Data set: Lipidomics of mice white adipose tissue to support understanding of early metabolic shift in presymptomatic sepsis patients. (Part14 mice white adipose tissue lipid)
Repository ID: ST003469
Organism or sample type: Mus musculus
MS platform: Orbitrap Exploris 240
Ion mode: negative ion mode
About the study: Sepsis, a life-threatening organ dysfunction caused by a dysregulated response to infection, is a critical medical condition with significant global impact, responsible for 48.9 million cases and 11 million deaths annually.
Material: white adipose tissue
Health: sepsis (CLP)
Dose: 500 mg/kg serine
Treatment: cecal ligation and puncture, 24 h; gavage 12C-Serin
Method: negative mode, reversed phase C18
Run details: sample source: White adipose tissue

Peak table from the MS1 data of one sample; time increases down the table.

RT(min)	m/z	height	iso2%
8.92	816.575	8.8e5	15
8.96	672.497	2.3e5	-
8.98	215.868	4.6e5	-
8.98	1257.996	2.8e5	67
8.98	1007.145	1.8e5	-
8.98	1255.999	1.7e5	-
9.00	893.155	4.1e5	74
9.00	1267.028	2.1e5	74
9.00	255.822	2.0e5	-
9.00	929.132	1.6e5	107
9.01	217.866	3.2e5	-
9.01	1014.088	2.0e5	61
9.01	803.105	1.8e5	-
9.01	504.135	1.6e5	-
9.01	1131.133	1.6e5	105
9.01	1256.999	1.5e5	-
9.02	784.353	7.5e5	73
9.02	703.496	5.0e5	11
9.02	771.484	3.2e5	-
9.02	995.077	2.2e5	-
9.02	257.819	1.8e5	-
9.02	804.105	1.8e5	-
9.03	219.845	8.0e5	-
9.03	778.320	5.4e5	18
9.03	775.457	2.8e5	-
9.04	1013.088	2.2e5	-
9.04	1266.028	1.5e5	-
9.05	221.842	5.3e5	-
9.06	852.470	3.3e5	-
9.06	920.458	2.1e5	18
9.06	231.918	2.0e5	-
9.06	492.109	1.7e5	90
9.06	858.487	1.6e5	-
9.06	203.087	1.6e5	-
9.07	790.500	5.2e5	15
9.08	502.138	2.7e5	-
9.10	907.207	6.5e5	-
9.10	1025.157	4.1e5	-
9.10	854.591	1.5e5	-
9.11	727.107	1.1e6	50
9.11	202.079	5.9e5	-
9.11	1026.159	4.5e5	-
9.11	1198.029	1.5e5	-
9.11	461.116	1.5e5	-
9.11	889.197	1.4e5	78
9.11	731.105	1.4e5	-
9.12	996.095	1.2e6	109
9.12	1021.199	1.2e6	80
9.12	945.182	7.1e5	54
9.12	943.184	6.4e5	-
9.12	908.208	6.2e5	44
9.12	1027.159	4.9e5	37
9.13	775.596	9.1e5	13
9.13	977.171	6.9e5	76
9.13	970.203	6.5e5	78
9.14	730.106	2.8e5	-
9.14	788.580	1.9e5	-
9.14	974.200	1.5e5	-
9.15	878.591	6.2e5	18
9.15	1002.090	1.4e5	-
9.16	1199.031	1.5e5	44
9.19	752.523	2.4e5	-
9.21	953.122	3.5e5	84
9.22	748.528	1.2e6	-
9.22	219.892	1.7e5	-
9.23	205.840	5.9e5	-
9.24	229.921	3.0e5	-
9.25	749.531	5.8e5	-
9.26	846.547	3.3e5	-
9.26	908.517	1.9e5	-
9.26	976.504	1.4e5	-
9.28	221.889	1.7e5	-
9.29	263.889	1.9e5	-
9.29	750.535	1.6e5	-
9.30	847.550	1.5e5	-
9.39	341.049	2.5e5	-
9.43	698.294	2.7e5	90
9.46	303.939	1.9e5	-
9.50	313.968	1.4e5	-
9.53	698.513	1.1e6	12
9.55	1030.116	2.1e5	-
9.55	801.612	1.8e5	-
9.55	1020.093	1.4e5	-
9.56	1085.129	6.9e5	100
9.56	935.537	1.9e5	-
9.56	203.074	1.4e5	-
9.57	976.101	5.8e5	-
9.57	203.087	3.7e5	-
9.57	995.107	1.6e5	-
9.57	729.526	1.5e5	-
9.58	990.165	1.2e6	56
9.58	202.079	1.1e6	-
9.58	961.080	8.6e5	-
9.58	967.068	2.0e5	-
9.59	872.563	5.8e5	17
9.59	994.183	2.7e5	76
9.59	1002.520	1.9e5	-
9.59	1031.117	1.9e5	-
9.59	1004.134	1.8e5	-
9.60	972.197	5.3e5	-
